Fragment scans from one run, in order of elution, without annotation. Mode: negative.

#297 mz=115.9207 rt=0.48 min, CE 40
strong (>30%): 115.9208
medium (5-30%): 99.9258
weak (<5%): 40.9038 41.0257 89.0148

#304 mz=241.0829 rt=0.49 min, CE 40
strong (>30%): 202.0788
medium (5-30%): 61.9884 203.0817 241.0810
weak (<5%): 59.0141 62.8992 118.9194 119.8692 202.1029 212.9203 221.7567

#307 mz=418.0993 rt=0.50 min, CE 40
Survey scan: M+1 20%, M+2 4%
strong (>30%): 61.9884 202.0789
medium (5-30%): 203.0827
weak (<5%): 62.9853 66.9843

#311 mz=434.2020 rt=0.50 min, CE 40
strong (>30%): 61.9884 202.0789
medium (5-30%): 203.0824 227.0617
weak (<5%): 146.9662 388.2038 420.5128

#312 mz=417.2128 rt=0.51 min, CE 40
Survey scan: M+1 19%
strong (>30%): 202.0787
medium (5-30%): 61.9884 146.9661 203.0823 417.2101
weak (<5%): 122.9248 181.9300 355.7668

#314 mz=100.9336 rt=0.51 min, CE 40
strong (>30%): 44.9983 57.0344 59.0136 61.0499 65.0825 84.9385

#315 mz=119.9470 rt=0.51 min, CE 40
strong (>30%): 61.9884
medium (5-30%): 93.0209 119.9469
weak (<5%): 47.0092 78.0219 87.9914 92.9297

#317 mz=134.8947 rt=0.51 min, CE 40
strong (>30%): 61.9883 100.9264
medium (5-30%): 67.9350 86.0272 108.8566

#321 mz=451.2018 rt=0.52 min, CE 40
strong (>30%): 61.9884
medium (5-30%): 202.0789 203.0836
weak (<5%): 62.9857

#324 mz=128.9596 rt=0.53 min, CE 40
strong (>30%): 44.9982 80.9653 84.9387
medium (5-30%): 85.0297 88.9329 99.9260

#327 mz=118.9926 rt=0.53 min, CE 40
strong (>30%): 101.9241 118.9923

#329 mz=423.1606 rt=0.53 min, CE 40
strong (>30%): 202.0789
medium (5-30%): 61.9885 203.0830 227.0531 423.1657
weak (<5%): 322.7148 399.6698

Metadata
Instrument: Thermo Orbitrap Exploris 240
Run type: pooled QC
Sample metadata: treatment factor: No Treatment; chromatography: HILIC; Acquity BEH (50 mm length × 2.1 mm i.d. 1.7 µm particle size); material: Plant; tissue factor: Pooled Sample
Study: Untargeted analysis of Gastrolobium bilobum
